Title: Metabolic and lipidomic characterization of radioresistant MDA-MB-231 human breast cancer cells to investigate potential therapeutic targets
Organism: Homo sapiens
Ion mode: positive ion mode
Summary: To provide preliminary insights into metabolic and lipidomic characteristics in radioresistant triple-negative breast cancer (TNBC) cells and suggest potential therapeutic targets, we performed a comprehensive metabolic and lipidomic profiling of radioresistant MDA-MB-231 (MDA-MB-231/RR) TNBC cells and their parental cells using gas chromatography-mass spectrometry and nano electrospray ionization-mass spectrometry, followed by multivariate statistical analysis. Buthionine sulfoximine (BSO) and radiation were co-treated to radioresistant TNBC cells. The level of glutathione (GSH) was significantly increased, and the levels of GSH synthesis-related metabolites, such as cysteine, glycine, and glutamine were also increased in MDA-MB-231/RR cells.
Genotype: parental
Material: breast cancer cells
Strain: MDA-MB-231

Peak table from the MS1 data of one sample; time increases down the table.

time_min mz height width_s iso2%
0.50 1058.5 1.4e4 1 -
0.50 638.7 1.2e4 1 -
0.50 840.3 1.1e4 1 -
0.50 1080.6 1.1e4 2 -
0.50 1101.8 1.0e4 2 -
0.50 843.9 1.0e4 2 -
0.50 1019.2 9.8e3 1 -
0.50 523.8 9.7e3 1 -
0.50 1168.4 2.0e4 7 -
0.50 895.6 2.0e4 9 -
0.50 798.4 2.0e4 10 -
0.50 607.0 1.8e4 6 -
0.50 944.1 1.7e4 2 -
0.50 831.9 1.5e4 4 -
0.50 671.5 1.4e4 3 -
0.50 1028.5 1.4e4 1 -
0.50 769.5 1.3e4 3 -
0.50 811.7 1.3e4 1 -
0.50 581.1 1.3e4 1 -
0.50 564.4 1.1e4 1 -
0.50 1019.7 1.0e4 2 -
0.50 1068.4 1.0e4 1 -
0.50 1098.6 9.3e3 1 -
0.50 847.1 2.0e4 1 -
0.50 1072.0 1.8e4 8 -
0.50 789.9 1.7e4 7 -
0.50 780.6 1.6e4 6 -
0.50 1032.0 1.5e4 4 -
0.50 640.5 1.5e4 4 -
0.50 580.6 1.4e4 2 -
0.50 687.2 1.4e4 5 -
0.50 1054.4 1.2e4 1 -
0.50 830.7 1.2e4 3 -
0.50 707.9 1.2e4 3 -
0.50 766.2 1.2e4 1 -
0.50 645.2 9.6e3 1 -
0.50 825.8 1.8e4 7 -
0.50 1070.2 1.1e4 1 -
0.50 677.8 9.3e3 1 -
0.51 704.1 1.7e4 2 -
0.51 639.1 1.6e4 7 -
0.51 628.9 1.5e4 7 -
0.51 631.1 1.4e4 3 -
0.51 960.1 1.3e4 4 -
0.51 1068.1 1.3e4 2 -
0.51 749.5 1.2e4 3 -
0.51 636.7 1.1e4 2 -
0.51 582.7 1.0e4 1 -
0.51 669.0 1.0e4 1 -
0.51 1168.6 1.9e4 5 -
0.51 591.9 1.7e4 8 -
0.51 778.5 1.4e4 1 -
0.51 614.3 1.3e4 4 -
0.51 628.1 1.3e4 2 -
0.51 1008.4 1.3e4 2 -
0.51 686.8 1.2e4 2 -
0.51 550.8 1.0e4 1 -
0.51 731.5 1.0e4 1 -
0.51 1063.6 9.8e3 1 -
0.51 763.1 2.0e4 3 -
0.51 823.1 2.0e4 2 -
0.51 832.0 1.8e4 8 -
0.51 704.9 1.6e4 2 -
0.51 750.3 1.5e4 2 -
0.51 808.2 1.4e4 1 -
0.51 597.3 1.4e4 2 -
0.51 686.0 1.3e4 5 -
0.51 1040.9 1.3e4 4 -
0.51 582.1 1.2e4 2 -
0.51 1055.2 1.2e4 1 -
0.51 644.4 1.2e4 1 -
0.51 785.2 2.1e4 2 -
0.51 794.6 2.1e4 4 -
0.51 735.6 1.9e4 5 -
0.51 577.5 1.9e4 4 -
0.51 704.7 1.8e4 3 -
0.51 531.9 1.8e4 5 -
0.51 894.5 1.7e4 3 -
0.51 766.4 1.5e4 6 -
0.51 843.6 1.4e4 1 -
0.51 1156.4 1.4e4 1 -
0.51 849.9 1.3e4 2 -
0.51 1086.4 1.3e4 1 -
0.51 770.6 1.3e4 2 -
0.51 582.8 1.2e4 2 -
0.51 813.0 1.1e4 1 -
0.51 1099.7 1.1e4 1 -
0.51 780.2 1.1e4 1 -
0.51 1072.7 1.1e4 1 -
0.51 580.7 1.0e4 1 -
0.51 1030.7 9.7e3 1 -
0.51 832.7 2.1e4 7 -
0.51 596.1 2.1e4 8 -
0.51 721.4 1.8e4 4 -
0.51 1128.4 1.6e4 1 -
0.51 812.6 1.6e4 2 -
0.51 825.7 1.5e4 4 -
0.51 1084.3 1.2e4 2 -
0.51 671.1 1.2e4 2 -
0.51 707.2 1.1e4 1 -
